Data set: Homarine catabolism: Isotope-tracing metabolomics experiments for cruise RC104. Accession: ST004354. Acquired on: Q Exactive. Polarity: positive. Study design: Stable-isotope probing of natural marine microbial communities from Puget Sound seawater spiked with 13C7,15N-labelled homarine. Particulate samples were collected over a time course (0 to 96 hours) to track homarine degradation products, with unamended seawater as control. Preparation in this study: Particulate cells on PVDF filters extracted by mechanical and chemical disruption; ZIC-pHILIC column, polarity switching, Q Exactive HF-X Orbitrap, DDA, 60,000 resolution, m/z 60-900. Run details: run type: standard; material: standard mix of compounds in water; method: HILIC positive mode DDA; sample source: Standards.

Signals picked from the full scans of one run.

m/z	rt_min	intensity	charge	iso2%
277.050	9.55	1.5e4	-	-
115.060	9.55	9.0e3	-	-
153.051	9.55	7.6e3	-	-
117.068	9.57	2.9e4	-	-
95.050	9.57	2.3e4	-	-
115.748	9.57	1.5e4	-	-
261.120	9.57	1.3e4	-	-
98.060	9.57	1.1e4	-	-
174.124	9.57	9.7e3	-	-
305.957	9.57	7.0e3	-	-
116.005	9.60	2.4e4	-	-
278.084	9.60	1.7e4	-	-
116.395	9.60	1.4e4	-	-
116.137	9.60	1.2e4	-	-
358.201	9.60	8.4e3	-	-
269.974	9.60	7.9e3	-	-
117.077	9.62	1.5e4	-	-
135.102	9.62	7.5e3	-	-
119.040	9.62	7.4e3	-	-
225.984	9.64	8.6e3	-	-
137.107	9.64	6.7e3	-	-
294.155	9.67	1.2e4	-	-
121.973	9.67	1.2e4	-	-
215.089	9.67	1.0e4	-	-
213.094	9.67	1.0e4	-	-
142.048	9.67	8.1e3	-	-
245.095	9.67	7.7e3	-	-
140.067	9.69	9.8e3	-	-
336.326	9.69	8.3e3	-	-
184.145	9.69	8.1e3	-	-
266.083	9.69	8.0e3	-	-
304.993	9.69	6.9e3	-	-
322.150	9.74	2.5e4	-	-
197.972	9.74	6.9e3	-	-
180.109	9.76	3.6e4	-	-
158.986	9.76	3.2e4	-	-
117.066	9.76	2.9e4	-	-
168.025	9.76	2.7e4	-	-
264.144	9.76	2.5e4	-	-
125.071	9.76	2.4e4	-	-
